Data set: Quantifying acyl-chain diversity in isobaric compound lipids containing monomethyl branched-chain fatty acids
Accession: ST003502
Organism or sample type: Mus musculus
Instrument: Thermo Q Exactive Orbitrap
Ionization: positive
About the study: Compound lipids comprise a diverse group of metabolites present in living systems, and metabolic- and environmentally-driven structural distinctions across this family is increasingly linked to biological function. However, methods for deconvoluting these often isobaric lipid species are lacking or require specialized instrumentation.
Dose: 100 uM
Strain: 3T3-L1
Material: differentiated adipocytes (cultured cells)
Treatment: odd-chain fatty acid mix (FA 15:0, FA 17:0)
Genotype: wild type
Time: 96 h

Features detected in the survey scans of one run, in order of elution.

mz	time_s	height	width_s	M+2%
936.802	1498	9.9e5	9	-
519.441	1498	5.0e5	7	-
750.697	1498	3.5e5	9	-
479.392	1499	2.6e6	17	-
776.713	1499	8.2e5	8	-
904.746	1499	3.6e5	6	-
1642.415	1499	3.4e5	8	-
450.357	1500	2.0e6	11	-
413.266	1500	1.8e6	7	-
915.742	1500	1.1e6	7	30
928.833	1500	9.9e5	12	-
968.861	1500	6.4e5	8	-
893.700	1500	4.0e5	6	-
948.801	1501	2.5e6	7	30
889.726	1501	2.3e6	7	24
914.818	1501	8.1e5	14	-
940.830	1501	5.8e5	7	-
261.148	1501	4.4e5	20	-
863.712	1502	1.3e6	6	-
437.345	1502	1.0e6	11	-
954.848	1502	7.7e5	9	-
927.819	1502	3.5e5	7	-
764.573	1502	3.3e5	9	-
480.395	1503	5.8e5	14	-
451.361	1503	5.6e5	15	-
893.780	1503	3.4e5	3	-
1668.430	1503	3.3e5	4	-
892.776	1503	3.0e5	3	-
1670.435	1503	2.8e5	6	-
881.699	1503	2.1e6	5	33
1708.459	1503	9.1e5	4	82
923.685	1503	4.5e5	3	-
634.452	1503	3.0e5	12	-
927.740	1504	1.4e6	8	-
215.191	1504	2.9e5	7	-
1682.446	1505	1.9e6	5	84
843.746	1505	4.9e5	5	-
856.685	1506	2.2e6	11	-
804.743	1506	9.9e5	9	-
854.759	1506	6.1e5	8	-
828.745	1506	3.6e5	9	-
866.761	1507	2.7e6	6	-
817.728	1508	2.0e6	9	-
208.687	1508	1.1e6	9	-
208.938	1508	6.5e5	9	-
1653.478	1508	5.4e5	4	-
578.522	1508	4.6e5	6	-
551.494	1509	1.8e6	7	-
1625.458	1509	1.4e6	7	81
901.725	1509	1.3e6	8	-
857.686	1509	7.1e5	11	-
521.493	1509	6.9e5	9	-
791.712	1509	1.4e6	6	-
841.750	1509	6.1e5	9	-
1600.447	1510	1.5e6	7	-
834.625	1510	9.3e5	10	-
547.472	1511	2.6e6	11	-
700.626	1511	1.2e6	10	-
202.183	1511	1.0e6	9	-
683.599	1511	5.9e5	11	-
202.434	1511	5.6e5	8	-
1604.400	1512	3.1e6	8	77
1578.383	1513	1.4e6	7	-
892.743	1513	7.8e5	14	-
839.789	1514	2.9e6	8	-
371.101	1514	5.6e5	14	-
448.350	1514	5.5e5	14	-
481.461	1514	4.1e5	9	-
420.319	1514	3.1e5	8	-
551.503	1515	1.4e6	14	-
521.456	1515	1.9e6	9	-
663.454	1515	1.7e6	3	-
825.693	1515	1.5e6	3	-
851.711	1515	1.3e6	8	-
522.459	1515	1.1e6	6	-
790.691	1515	1.1e6	4	-
548.474	1515	9.8e5	13	-
803.654	1515	8.9e5	7	-
779.731	1515	8.3e5	7	-
870.813	1515	7.6e5	3	-
535.507	1515	7.4e5	7	-
852.746	1515	6.4e5	3	-
507.440	1515	4.6e5	10	-
546.400	1515	4.5e5	13	-
678.478	1516	4.3e5	12	-
590.426	1516	3.3e5	9	-
950.815	1517	1.4e6	9	46
752.712	1517	1.0e6	9	-
778.729	1518	1.4e6	12	-
790.727	1518	1.3e6	10	-
507.477	1518	8.7e5	12	-
533.456	1518	3.8e5	9	-
1008.896	1518	3.3e5	5	-
534.451	1518	3.1e5	7	-
391.310	1518	2.9e5	10	-
536.511	1518	2.8e5	7	-
479.392	1519	2.6e6	15	-
465.377	1519	1.5e6	14	-
1618.409	1519	2.9e5	6	-
917.757	1519	2.8e5	7	-
413.266	1520	1.8e6	7	-
929.756	1520	1.5e6	8	22
891.740	1520	1.0e6	16	-
509.492	1520	3.7e5	5	-
919.715	1520	3.5e5	5	-
422.326	1520	3.2e5	12	-
436.342	1521	3.1e6	13	-
795.726	1521	2.4e6	4	-
806.723	1521	2.3e6	3	-
818.723	1521	1.5e6	5	-
832.738	1521	1.3e6	4	-
261.148	1521	4.5e5	18	-
435.322	1521	3.6e5	13	-
450.357	1521	1.8e6	14	-
968.862	1521	7.6e5	8	-
764.711	1521	6.4e5	9	-
954.847	1521	5.1e5	7	-
480.395	1521	4.2e5	11	-
766.691	1521	3.6e5	4	-
1670.445	1521	3.5e5	9	-
453.430	1521	3.2e5	4	-
903.742	1522	2.4e6	9	26
906.790	1522	9.2e5	6	-
928.830	1522	6.3e5	8	-
940.829	1522	5.7e5	7	-
982.879	1522	5.1e5	7	-
1697.461	1522	3.3e5	7	-
868.775	1523	2.5e6	7	16
895.714	1523	2.5e6	6	26
877.727	1523	1.7e6	7	-
942.848	1523	7.6e5	16	-
956.863	1523	7.4e5	15	-
798.745	1524	1.5e6	8	-
1736.492	1524	1.4e6	4	57
875.717	1524	1.0e6	4	-
857.760	1524	6.0e5	6	-
466.379	1524	3.5e5	13	-
936.800	1525	2.6e6	7	33
1710.477	1525	2.1e6	4	65
915.818	1525	8.7e5	10	-
842.759	1525	7.7e5	5	-
218.695	1525	4.0e5	6	-
589.518	1526	1.5e6	12	-
885.729	1526	5.8e5	5	-
869.699	1527	3.1e6	9	-
829.797	1527	1.7e6	4	-
831.744	1528	1.7e6	6	52
212.191	1528	1.2e6	8	-
913.803	1529	2.4e6	18	-
849.662	1529	1.7e6	6	-
1679.504	1529	1.3e6	4	-
535.508	1529	1.2e6	13	-
212.442	1529	7.5e5	8	-
1653.490	1530	2.0e6	6	89
854.760	1532	2.2e6	6	-
205.687	1532	1.5e6	8	-
509.492	1532	8.2e5	8	-
805.726	1533	2.1e6	5	-
313.273	1533	6.7e5	15	-
535.472	1533	2.4e6	8	-
205.938	1533	7.9e5	9	-
895.843	1534	1.5e6	9	-
866.761	1534	9.5e5	8	-
830.759	1534	9.2e5	8	-
806.725	1535	2.4e6	4	-
521.493	1535	2.2e6	10	-
792.744	1535	2.2e6	12	-
553.509	1535	1.6e6	9	-
1601.459	1535	1.4e6	5	73
663.453	1535	1.4e6	5	-
884.828	1535	6.5e5	7	-
767.731	1536	1.1e6	8	-
509.456	1536	7.7e5	5	-
817.669	1537	1.4e6	7	-
865.726	1537	4.9e5	6	-
601.519	1537	3.9e5	4	-
1606.414	1538	2.8e6	9	51
547.472	1538	2.6e6	12	-
1580.398	1538	9.3e5	3	-
495.477	1538	9.3e5	9	-
881.744	1538	8.5e5	5	-
898.785	1539	3.0e6	9	-
766.728	1539	1.6e6	9	-
868.777	1539	3.8e5	9	-
521.456	1539	1.6e6	12	-
818.673	1539	5.2e5	7	-
493.461	1540	4.6e5	5	-
507.477	1540	4.2e5	9	-
909.809	1540	3.3e5	5	-
1646.445	1541	4.4e5	6	-
895.713	1541	4.3e5	7	-
240.268	1541	3.8e5	9	-
938.816	1542	2.6e6	8	33
778.728	1542	2.2e6	8	16
437.345	1542	1.0e6	10	-
522.460	1542	7.0e5	10	-
523.507	1542	5.3e5	9	-
740.712	1542	3.8e5	8	-
905.757	1543	1.0e6	10	24
1698.474	1543	3.9e5	8	-
